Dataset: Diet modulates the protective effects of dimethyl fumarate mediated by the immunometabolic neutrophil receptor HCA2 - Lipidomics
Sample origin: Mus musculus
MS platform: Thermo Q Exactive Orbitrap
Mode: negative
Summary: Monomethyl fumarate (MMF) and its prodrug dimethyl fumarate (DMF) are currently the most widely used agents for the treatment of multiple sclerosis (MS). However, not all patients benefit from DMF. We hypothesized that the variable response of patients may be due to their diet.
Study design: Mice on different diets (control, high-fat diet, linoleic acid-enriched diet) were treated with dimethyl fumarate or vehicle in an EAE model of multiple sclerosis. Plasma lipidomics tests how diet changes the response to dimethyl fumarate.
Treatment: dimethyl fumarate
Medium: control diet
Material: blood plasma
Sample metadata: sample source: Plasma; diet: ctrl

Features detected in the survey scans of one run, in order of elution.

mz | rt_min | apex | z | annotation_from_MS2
770.5711 | 11.20 | 6.8e7 | 1 |
2401.7664 | 11.20 | 1.4e7 | 1 |
898.5798 | 11.20 | 1.3e7 | 1 | C46H86NNaO12P-
844.6068 | 11.20 | 6.3e6 | 1 | PC 36:2, C44H84NO8P [M+CH3COO]-
874.6173 | 11.20 | 2.4e6 | 1 |
820.5627 | 11.20 | 1.7e6 | 1 |
771.5176 | 11.20 | 9.8e5 | 1 |
1630.1991 | 11.20 | 9.5e5 | 1 |
2469.7508 | 11.24 | 2.8e6 | 1 |
1684.1717 | 11.27 | 6.9e6 | 1 |
742.5396 | 11.27 | 1.7e6 | 1 |
862.5967 | 11.32 | 1.5e6 | 1 | C49H85NO9P-
838.5581 | 11.32 | 9.9e5 | 1 |
766.5405 | 11.37 | 5.3e7 | 1 |
1552.1315 | 11.37 | 6.2e6 | 1 |
1752.1585 | 11.37 | 1.8e6 | 1 |
2337.7127 | 11.37 | 1.3e6 | 1 |
2406.7041 | 11.37 | 1.2e6 | 1 |
834.5269 | 11.42 | 3.5e6 | 1 |
863.5653 | 11.42 | 2.2e6 | 1 | PI 36:1, C45H85O13P [M-H]-
834.5659 | 11.42 | 2.1e6 | 1 |
1620.1141 | 11.42 | 1.7e6 | 1 |
792.5556 | 11.42 | 1.2e6 | 1 |
966.5680 | 11.48 | 3.2e6 | 1 |
1466.8734 | 11.48 | 1.6e6 | 1 |
902.5163 | 11.48 | 9.6e5 | 1 |
808.5520 | 11.53 | 5.6e6 | 1 |
1034.5562 | 11.53 | 1.8e6 | 1 |
892.6089 | 11.53 | 1.6e6 | 1 |
1102.5432 | 11.53 | 1.0e6 | 1 |
471.3849 | 11.59 | 1.3e6 | 1 |
1498.9021 | 11.59 | 9.6e5 | 1 |
840.6144 | 11.65 | 2.5e6 | 1 |
1440.8601 | 11.65 | 9.8e5 | 1 |
868.6071 | 11.65 | 8.1e5 | 1 | C47H86NO8P [M+HCOO]-
742.5417 | 11.70 | 2.1e7 | 1 |
750.5462 | 11.70 | 5.6e6 | 1 |
810.5291 | 11.70 | 3.6e6 | 1 |
878.5164 | 11.70 | 1.4e6 | 1 |
946.5037 | 11.70 | 8.7e5 | 1 |
788.5464 | 11.75 | 2.6e6 | 1 |
866.6280 | 11.75 | 1.4e6 | 1 |
948.5964 | 11.75 | 9.2e5 | 1 |
788.5830 | 11.75 | 8.2e5 | 1 |
880.6089 | 11.81 | 8.1e6 | 1 |
818.5941 | 11.81 | 3.5e6 | 1 |
864.6138 | 11.81 | 2.7e6 | 1 |
1668.2174 | 11.81 | 1.2e6 | 1 |
856.6096 | 11.87 | 5.1e7 | 1 | PC 38:3, C46H86NO8P [M+HCOO]-
774.5463 | 11.87 | 2.6e7 | 1 |
924.5970 | 11.87 | 5.2e6 | 1 |
796.5878 | 11.87 | 3.9e6 | 1 | C45H84NO8P [M-H]-
842.5341 | 11.87 | 3.0e6 | 1 |
992.5843 | 11.87 | 2.3e6 | 1 |
1060.5720 | 11.87 | 1.2e6 | 1 |
910.5211 | 11.87 | 1.1e6 | 1 |
1586.1531 | 11.87 | 9.8e5 | 1 |
841.6469 | 11.87 | 8.6e5 | 1 | C47H90N2O8P-
784.5518 | 11.92 | 1.1e6 | 1 |
838.5993 | 11.98 | 1.8e6 | 1 |
810.5674 | 11.98 | 1.5e6 | 1 |
764.5840 | 12.03 | 4.5e6 | 1 |
790.5999 | 12.07 | 9.5e6 | 1 |
730.5782 | 12.07 | 1.3e6 | 1 |
868.6103 | 12.12 | 5.3e6 | 1 | PC 39:4, C47H86NO8P [M+HCOO]-
752.5629 | 12.12 | 9.4e5 | 1 |
792.5584 | 12.23 | 8.9e5 | 1 |
700.5318 | 12.27 | 1.7e6 | 1 | C39H76NO7P [M-H]-
768.5581 | 12.27 | 1.4e6 | 1 | PE 38:3, C43H80NO8P [M-H]-
776.5632 | 12.31 | 1.0e7 | 1 |
844.5514 | 12.31 | 2.0e6 | 1 |
912.5391 | 12.31 | 1.1e6 | 1 |
786.5672 | 12.41 | 8.0e5 | 1 |
1480.8929 | 12.47 | 4.1e7 | 1 |
750.5467 | 12.47 | 3.6e7 | 1 | C43H78NO7P [M-H]-
844.6099 | 12.47 | 1.2e7 | 1 |
840.6152 | 12.47 | 5.1e6 | 1 | C46H86NO7P [M+HCOO]-
818.5344 | 12.47 | 5.1e6 | 1 |
1548.8789 | 12.47 | 3.9e6 | 1 |
1481.3934 | 12.47 | 1.6e6 | 1 |
802.5623 | 12.47 | 1.5e6 | 1 |
886.5219 | 12.47 | 1.4e6 | 1 |
912.5980 | 12.47 | 1.2e6 | 1 | C47H88NNaO12P-
784.5883 | 12.47 | 9.6e5 | 1 |
954.5099 | 12.47 | 8.4e5 | 1 |
882.6260 | 12.53 | 4.3e6 | 1 |
1616.8660 | 12.53 | 1.0e6 | 1 |
829.6475 | 12.71 | 3.9e6 | 1 | SM 40:2;O2, C45H89N2O6P [M+HCOO]-
1454.8769 | 12.76 | 2.1e7 | 1 |
1522.8634 | 12.76 | 2.3e6 | 1 |
1590.8504 | 12.76 | 8.9e5 | 1 |
806.5940 | 12.81 | 1.7e7 | 1 | PC 34:0, C42H84NO8P [M+HCOO]-
803.6307 | 12.81 | 5.9e6 | 1 | SM 38:1;O2, C43H87N2O6P [M+HCOO]-
746.5723 | 12.81 | 2.1e6 | 1 |
874.5813 | 12.81 | 1.9e6 | 1 |
743.6087 | 12.81 | 1.1e6 | 1 |
942.5693 | 12.81 | 9.9e5 | 1 |
871.6187 | 12.81 | 8.4e5 | 1 |
726.5459 | 12.87 | 5.7e6 | 1 | C41H78NO7P [M-H]-
816.6146 | 12.87 | 3.0e6 | 1 | C44H86NO7P [M+HCOO]-
794.5336 | 12.87 | 8.7e5 | 1 |
752.5611 | 12.92 | 9.5e6 | 1 |
794.5719 | 12.92 | 1.2e6 | 1 | PE 40:4, C45H82NO8P [M-H]-
820.5493 | 12.92 | 1.2e6 | 1 |
832.6092 | 12.97 | 6.5e7 | 1 |
772.5872 | 12.97 | 6.6e6 | 1 | C43H84NO8P [M-H]-
900.5962 | 12.97 | 5.7e6 | 1 |
1620.2144 | 12.97 | 1.8e6 | 1 |
1688.2027 | 12.97 | 1.1e6 | 1 |
971.6633 | 12.97 | 8.2e5 | 1 |
855.6608 | 13.03 | 4.4e7 | 1 | SM 42:3;O2, C47H91N2O6P [M+HCOO]-
923.6486 | 13.03 | 6.4e6 | 1 | C49H93N2NaO10P-
795.6388 | 13.03 | 5.4e6 | 1 |
991.6359 | 13.03 | 2.5e6 | 1 |
968.5836 | 13.03 | 2.5e6 | 1 |
1643.2696 | 13.03 | 2.2e6 | 1 |
1711.2558 | 13.03 | 1.4e6 | 1 |
1036.5716 | 13.03 | 1.3e6 | 1 |
778.5769 | 13.03 | 1.1e6 | 1 |
1779.2414 | 13.03 | 1.1e6 | 1 |
1666.3214 | 13.03 | 8.7e5 | 1 |
1059.6233 | 13.08 | 1.3e6 | 1 |
572.4326 | 13.08 | 9.4e5 | 1 |
860.5833 | 13.25 | 1.2e6 | 1 |
1480.8918 | 13.25 | 8.4e5 | 1 |
728.5626 | 13.29 | 4.0e6 | 1 |
829.6477 | 13.35 | 6.6e6 | 1 | C46H90N2O8P-
858.6260 | 13.35 | 4.6e6 | 1 | PC 38:2, C46H88NO8P [M+HCOO]-
882.6262 | 13.35 | 2.2e6 | 1 | PC 40:4, C48H88NO8P [M+HCOO]-
776.5629 | 13.35 | 1.6e6 | 1 | C45H80NO7P [M-H]-
800.6294 | 13.35 | 1.4e6 | 1 |
897.6351 | 13.35 | 1.3e6 | 1 |
754.6227 | 13.35 | 1.0e6 | 1 |
769.6251 | 13.35 | 9.7e5 | 1 |
744.5585 | 13.46 | 2.5e6 | 1 |
852.6618 | 13.57 | 3.1e6 | 1 | C49H90NO10-
806.6556 | 13.57 | 1.4e6 | 1 | C48H89NO8 [M-H]-
862.6002 | 13.75 | 8.6e5 | 1 |
890.6318 | 13.84 | 8.6e5 | 1 |
843.6638 | 13.88 | 5.7e6 | 1 | SM 41:2;O2, C46H91N2O6P [M+HCOO]-
836.5844 | 13.88 | 1.5e6 | 1 |
911.6512 | 13.88 | 1.1e6 | 1 |
826.6450 | 13.88 | 8.0e5 | 1 |
1468.8934 | 13.93 | 1.2e7 | 1 |
1536.8798 | 13.93 | 1.9e6 | 1 |
842.6756 | 13.96 | 1.9e6 | - |
888.6818 | 13.96 | 1.2e6 | 1 |
857.6785 | 13.96 | 8.6e5 | 1 | SM 42:2;O2, C47H93N2O6P [M+HCOO]-
778.5792 | 14.06 | 2.9e6 | 1 | C45H81NO7P-
828.5960 | 14.06 | 8.6e5 | 1 |
817.6476 | 14.14 | 1.3e6 | 1 | SM 39:1;O2, C44H89N2O6P [M+HCOO]-
802.5790 | 14.26 | 7.0e6 | 1 |
870.5668 | 14.26 | 1.5e6 | 1 |
846.6267 | 14.26 | 8.4e5 | 1 |
838.6001 | 14.33 | 1.4e6 | 1 |
892.6476 | 14.33 | 1.2e6 | 1 |
872.6869 | 14.41 | 8.4e5 | 1 |
529.4642 | 14.48 | 1.7e7 | 1 |
780.5944 | 14.48 | 2.5e6 | 1 |
792.6155 | 14.53 | 8.1e5 | 1 |
843.6626 | 14.59 | 4.4e6 | 1 | SM 41:2;O2, C46H91N2O6P [M+HCOO]-
728.5622 | 14.59 | 1.3e6 | 1 |
911.6515 | 14.59 | 9.3e5 | 1 |
846.6703 | 14.59 | 8.8e5 | - |
766.5419 | 14.59 | 8.0e5 | 1 |
804.5930 | 14.69 | 6.9e6 | 1 |
872.5808 | 14.69 | 1.5e6 | 1 |
940.5690 | 14.69 | 8.1e5 | 1 |
818.6293 | 14.69 | 8.1e5 | 1 |
846.5638 | 14.78 | 1.6e6 | 1 | C46H82NNaO9P-
1129.6250 | 14.78 | 1.6e6 | - |
778.5756 | 14.82 | 1.3e7 | 1 | C45H82NO7P [M-H]-
993.6502 | 14.82 | 5.7e6 | 1 |
868.6432 | 14.82 | 2.7e6 | 1 |
1591.2492 | 14.82 | 1.1e6 | 1 |
1942.2964 | 14.82 | 8.4e5 | 1 |
857.6757 | 14.87 | 2.0e8 | 1 | SM 42:2;O2, C47H93N2O6P [M+HCOO]-
797.6531 | 14.87 | 2.5e7 | 1 |
925.6629 | 14.87 | 2.2e7 | 1 | C49H95N2NaO10P-
1670.3504 | 14.87 | 1.1e7 | 1 |
1738.3367 | 14.87 | 5.1e6 | 1 |
1806.3233 | 14.87 | 2.8e6 | 1 |
871.6919 | 14.87 | 2.2e6 | 1 | C49H96N2O8P-
2483.0125 | 14.87 | 1.3e6 | 1 |
1874.3089 | 14.87 | 1.3e6 | 1 |
847.6463 | 14.87 | 1.2e6 | 1 |
2550.9989 | 14.87 | 1.2e6 | 1 |
2618.9825 | 14.87 | 9.8e5 | 1 |
939.6779 | 14.87 | 9.6e5 | 1 | C50H97N2NaO10P-
874.6654 | 14.87 | 8.2e5 | 1 |
901.7027 | 14.87 | 8.0e5 | 1 |
1482.9034 | 14.91 | 2.5e7 | 1 |
1550.8908 | 14.91 | 1.4e6 | 1 |
2296.5717 | 14.91 | 1.1e6 | 1 |
1170.2888 | 14.91 | 9.7e5 | 2 |
1645.6188 | 14.91 | 8.2e5 | - |
1061.6380 | 14.98 | 2.8e6 | 1 |
730.5760 | 14.98 | 1.8e6 | 1 | C41H82NO7P [M-H]-
840.6581 | 14.98 | 8.5e5 | - |
1130.6273 | 15.02 | 8.1e5 | - |
